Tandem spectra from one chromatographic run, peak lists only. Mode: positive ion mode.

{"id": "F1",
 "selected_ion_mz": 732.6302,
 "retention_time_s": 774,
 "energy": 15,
 "mz_array": [305.9414, 331.1589, 396.0139, 398.7376, 407.9046, 416.2626, 489.2956, 497.5473, 505.2946, 520.3211, 540.8368, 546.3463, 573.3500, 576.8596, 578.8409, 581.6943, 586.7627, 590.1845, 615.6520, 622.1299, 647.0063, 656.9537, 685.8204, 693.9552, 696.0269, 696.4358, 717.1910, 723.4467],
 "intensity_array": [75, 70, 72, 66, 51, 55, 91, 64, 63, 87, 55, 64, 61, 64, 49, 92, 77, 81, 54, 67, 77, 73, 54, 82, 53, 79, 49, 100]}

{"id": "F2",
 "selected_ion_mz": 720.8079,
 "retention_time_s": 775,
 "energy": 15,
 "mz_array": [153.1020, 373.2215, 465.9486, 514.8825, 522.3091, 568.7317, 598.0372, 607.3729, 609.5352, 633.0565, 633.6481, 635.8841, 639.3775, 673.8179, 676.8166, 683.4191, 685.9249, 689.0090, 691.4159, 694.4308, 696.4048, 698.0927, 701.8652, 704.0924, 704.4185, 704.5068, 710.5848, 715.4382],
 "intensity_array": [42, 33, 36, 46, 55, 35, 33, 51, 28, 51, 30, 28, 44, 38, 29, 30, 29, 43, 43, 100, 58, 26, 26, 50, 32, 27, 57, 29]}

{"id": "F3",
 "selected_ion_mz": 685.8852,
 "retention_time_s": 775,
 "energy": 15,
 "mz_array": [343.0234, 367.2015, 391.9901, 393.1617, 394.4363, 417.2663, 451.3700, 451.9830, 467.7935, 477.1117, 548.5886, 551.9379, 554.5402, 577.6428, 579.2771, 579.3323, 583.6567, 605.5746, 612.3314, 614.8762, 615.1779, 642.1462, 645.3619, 663.0453, 667.5692, 670.7947, 678.9176, 679.4919],
 "intensity_array": [32, 31, 52, 38, 29, 28, 42, 34, 45, 48, 60, 77, 85, 36, 33, 30, 46, 29, 48, 58, 41, 46, 32, 36, 100, 69, 50, 53]}

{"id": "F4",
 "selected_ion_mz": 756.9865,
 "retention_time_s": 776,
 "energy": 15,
 "mz_array": [184.0722, 292.1886, 365.2135, 392.9068, 437.2596, 542.6700, 547.8389, 574.1963, 579.9319, 586.1559, 602.1650, 646.0545, 648.1909, 650.0009, 669.6396, 702.0250, 706.6187, 708.8553, 715.2023, 722.2566, 727.4539, 734.4366, 734.8688, 738.8773, 745.4504, 745.4705, 753.4521, 756.9841],
 "intensity_array": [91, 44, 100, 48, 71, 45, 61, 97, 78, 61, 47, 59, 67, 78, 57, 44, 88, 74, 53, 50, 45, 46, 67, 43, 42, 52, 43, 43]}

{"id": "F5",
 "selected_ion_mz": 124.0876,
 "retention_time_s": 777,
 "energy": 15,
 "mz_array": [53.0560, 56.9016, 57.0200, 57.9117, 62.0241, 71.8775, 72.0513, 85.0657, 90.0573, 110.0413, 116.9402, 124.0905],
 "intensity_array": [26, 33, 68, 31, 29, 45, 29, 21, 27, 77, 26, 100]}

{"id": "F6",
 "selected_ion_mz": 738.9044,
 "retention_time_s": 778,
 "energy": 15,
 "mz_array": [133.0871, 268.1647, 303.7040, 304.1858, 368.8828, 502.0586, 538.0775, 552.3755, 560.8439, 572.8705, 587.3638, 602.0293, 602.3795, 609.2218, 613.6371, 621.6321, 636.3834, 636.7242, 655.3066, 656.6272, 665.7059, 668.1510, 679.0986, 682.9228, 697.3184, 715.1129, 716.4418, 736.1096],
 "intensity_array": [44, 25, 43, 31, 37, 45, 41, 34, 52, 26, 49, 27, 44, 37, 34, 34, 46, 35, 30, 51, 34, 100, 39, 33, 26, 27, 30, 42]}

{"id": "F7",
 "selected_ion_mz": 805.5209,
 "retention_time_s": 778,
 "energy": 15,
 "mz_array": [184.0746, 203.1247, 301.6825, 331.1826, 367.8574, 399.4518, 461.9636, 476.7057, 488.8170, 515.9716, 564.0141, 624.9913, 656.4146, 677.4220, 692.4510, 701.4403, 716.5463, 724.0988, 739.8871, 742.9547, 759.2576, 762.1395, 772.4897, 782.0409, 784.4869, 794.9896, 795.3218, 797.0826],
 "intensity_array": [100, 53, 64, 60, 41, 56, 70, 42, 46, 67, 48, 80, 58, 42, 57, 62, 63, 42, 67, 58, 42, 43, 51, 68, 70, 44, 61, 79]}

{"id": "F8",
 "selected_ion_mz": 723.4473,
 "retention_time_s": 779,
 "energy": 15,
 "mz_array": [89.0624, 323.2056, 372.2295, 423.2634, 438.2783, 460.2680, 508.8060, 522.0716, 524.1022, 533.8223, 549.3262, 569.3541, 579.9520, 589.1645, 592.6212, 597.1194, 599.3975, 644.4666, 645.1230, 651.8906, 665.0745, 671.0930, 701.4343, 701.8629, 713.7678, 717.4726, 721.9434, 723.4525],
 "intensity_array": [31, 34, 31, 32, 32, 34, 31, 47, 37, 34, 34, 40, 100, 32, 37, 68, 54, 44, 40, 32, 63, 45, 34, 83, 50, 43, 35, 76]}

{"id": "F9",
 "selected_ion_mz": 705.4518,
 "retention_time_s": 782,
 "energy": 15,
 "mz_array": [145.1284, 310.2614, 359.2272, 420.2991, 450.0851, 466.8724, 476.2927, 496.7386, 527.6635, 556.7450, 590.6789, 591.6035, 607.2275, 645.8783, 645.9744, 652.4096, 656.8120, 662.9806, 665.4052, 680.0799, 684.2558, 689.9211, 690.4366, 691.2917, 692.2210, 692.9108, 698.1511, 705.4498],
 "intensity_array": [23, 30, 31, 22, 36, 43, 39, 22, 28, 36, 28, 51, 100, 24, 51, 26, 33, 29, 25, 36, 35, 27, 34, 47, 31, 22, 23, 85]}

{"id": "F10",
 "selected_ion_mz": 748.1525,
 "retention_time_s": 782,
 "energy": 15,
 "mz_array": [109.0993, 257.1398, 287.0128, 432.5097, 494.9721, 522.9996, 529.3148, 545.5069, 552.7015, 589.5479, 646.9740, 669.4082, 678.1305, 680.4126, 684.7059, 687.4169, 690.0884, 697.2672, 707.7858, 714.2505, 716.4271, 717.9635, 719.4438, 723.0850, 723.4846, 727.7017, 739.0604, 741.9639],
 "intensity_array": [39, 28, 30, 34, 29, 39, 76, 63, 37, 45, 55, 40, 64, 39, 40, 28, 32, 54, 34, 56, 62, 100, 30, 34, 70, 31, 38, 48]}

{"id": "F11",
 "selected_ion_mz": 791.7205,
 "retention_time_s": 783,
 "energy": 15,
 "mz_array": [196.7878, 251.8194, 311.6638, 422.9063, 461.1118, 507.7886, 513.3064, 516.0727, 527.0966, 535.5605, 543.3296, 566.1884, 567.6760, 582.6724, 592.5288, 600.0592, 604.1777, 637.7316, 657.0624, 663.4140, 681.1413, 715.7600, 717.4210, 723.4227, 728.1684, 749.7012, 755.5554, 787.1577],
 "intensity_array": [43, 39, 57, 41, 46, 54, 100, 46, 41, 54, 45, 38, 77, 98, 38, 49, 70, 38, 67, 89, 45, 41, 56, 41, 52, 77, 81, 41]}

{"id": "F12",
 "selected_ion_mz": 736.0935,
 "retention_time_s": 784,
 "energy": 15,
 "mz_array": [129.0905, 200.1454, 281.8439, 297.1869, 324.7424, 377.2254, 391.2227, 473.2904, 536.5165, 562.0243, 573.3536, 576.0528, 578.3411, 578.6894, 587.0248, 593.7953, 612.0362, 612.5531, 646.0671, 654.7435, 655.0754, 670.4284, 709.2715, 712.7955, 718.0163, 720.3372, 729.4579, 729.6003],
 "intensity_array": [34, 46, 33, 39, 54, 39, 42, 46, 36, 76, 65, 52, 34, 33, 36, 100, 31, 37, 94, 33, 36, 78, 77, 41, 32, 84, 94, 67]}

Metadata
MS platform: Waters SYNAPT G2-S
